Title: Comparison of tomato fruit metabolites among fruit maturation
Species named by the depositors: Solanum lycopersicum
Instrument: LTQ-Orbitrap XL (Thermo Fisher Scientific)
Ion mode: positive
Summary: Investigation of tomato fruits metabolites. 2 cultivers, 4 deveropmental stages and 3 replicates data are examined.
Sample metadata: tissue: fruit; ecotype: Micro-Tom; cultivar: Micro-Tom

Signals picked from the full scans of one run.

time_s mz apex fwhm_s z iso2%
465 346.132 3.8e5 20 1 6
468 348.165 2.0e5 17 1 -
468 331.139 4.7e4 12 - -
470 198.785 4.2e4 7 - -
472 360.129 6.3e4 17 - -
475 469.145 2.7e5 13 1 -
475 338.145 6.1e4 14 - -
475 251.139 5.8e4 14 - -
475 648.225 4.7e4 11 - -
477 230.175 9.7e4 16 - -
483 396.186 1.1e5 15 1 -
483 234.134 5.7e4 15 - -
483 534.182 5.0e4 13 - -
483 324.155 4.8e4 13 - -
485 390.176 3.7e5 16 1 -
485 344.134 2.5e5 16 1 -
485 165.055 1.3e5 15 - -
485 211.096 1.1e5 20 - -
485 327.107 4.9e4 17 - -
487 406.171 1.2e5 18 1 -
487 295.129 8.0e4 15 - -
490 318.155 6.8e4 14 - -
490 392.155 6.3e4 18 - -
492 265.128 5.5e4 29 - -
495 235.144 2.2e5 14 1 -
495 292.212 2.0e5 27 1 -
497 181.050 1.8e5 18 1 -
497 428.213 9.8e4 16 1 -
497 396.014 5.3e4 18 - -
497 360.129 5.3e4 16 - -
497 427.055 5.2e4 16 - -
499 314.280 1.1e5 12 1 -
499 447.245 4.7e4 14 - -
499 331.139 4.3e4 14 - -
499 418.171 4.2e4 20 - -
501 231.123 4.2e4 24 - -
502 332.134 4.5e4 12 - -
504 384.150 1.0e5 13 1 -
506 177.167 8.8e4 15 2 -
506 243.123 7.5e4 61 - -
507 466.192 6.9e4 15 - -
511 282.155 2.1e5 31 1 -
511 257.649 1.2e5 11 2 -
511 254.186 4.5e4 11 - -
512 167.646 2.0e5 13 2 -
512 351.312 1.7e5 13 1 -
512 386.202 1.7e5 13 1 -
514 176.160 3.5e5 15 2 -
514 366.212 1.3e5 13 1 -
514 203.223 8.1e4 13 - -
514 159.133 5.3e4 13 - -
514 474.154 4.6e4 13 - -
514 204.159 4.6e4 12 - -
515 503.146 1.5e5 17 1 -
515 370.171 6.9e4 14 - -
515 312.165 5.3e4 12 - -
517 325.092 2.1e5 19 - -
517 343.102 1.9e5 15 1 -
517 163.039 7.6e4 17 - -
519 466.155 1.1e5 12 1 -
519 285.097 6.5e4 14 - -
519 199.096 5.0e4 20 - -
521 325.113 1.1e5 24 1 -
521 244.118 5.5e4 24 - -
524 227.091 4.6e4 21 - -
526 406.171 3.6e5 18 1 -
526 198.787 4.4e4 48 - -
528 422.202 4.0e5 16 1 -
528 387.165 3.4e5 16 1 -
528 271.118 1.2e5 14 1 -
528 854.366 5.2e4 11 1 -
531 532.250 1.8e5 16 1 -
531 366.212 9.5e4 13 1 -
531 179.070 4.7e4 32 - -
531 792.292 4.3e4 13 1 -
533 342.176 3.9e5 14 1 -
533 325.149 1.7e5 14 1 -
533 163.097 1.1e5 14 - -
533 475.192 9.7e4 16 1 -
537 326.181 1.4e5 15 1 -
537 314.280 5.6e4 14 - -
537 147.102 5.1e4 13 - -
537 630.239 4.7e4 11 - -
537 198.784 4.3e4 30 - -
539 460.265 8.3e4 13 - -
541 499.202 1.7e5 16 1 -
541 247.133 8.3e4 13 1 -
541 516.229 7.8e4 18 1 -
541 281.159 7.4e4 11 - -
541 499.126 7.1e4 13 - -
541 337.149 6.9e4 13 - -
541 906.433 5.8e4 13 1 -
541 490.265 5.4e4 14 - -
541 175.097 5.0e4 16 - -
541 469.165 4.9e4 11 - -
541 498.118 4.7e4 14 - -
541 467.189 4.6e4 14 - -
542 163.075 1.8e5 16 - -
542 360.165 1.8e5 12 1 -
542 274.201 1.1e5 17 1 -
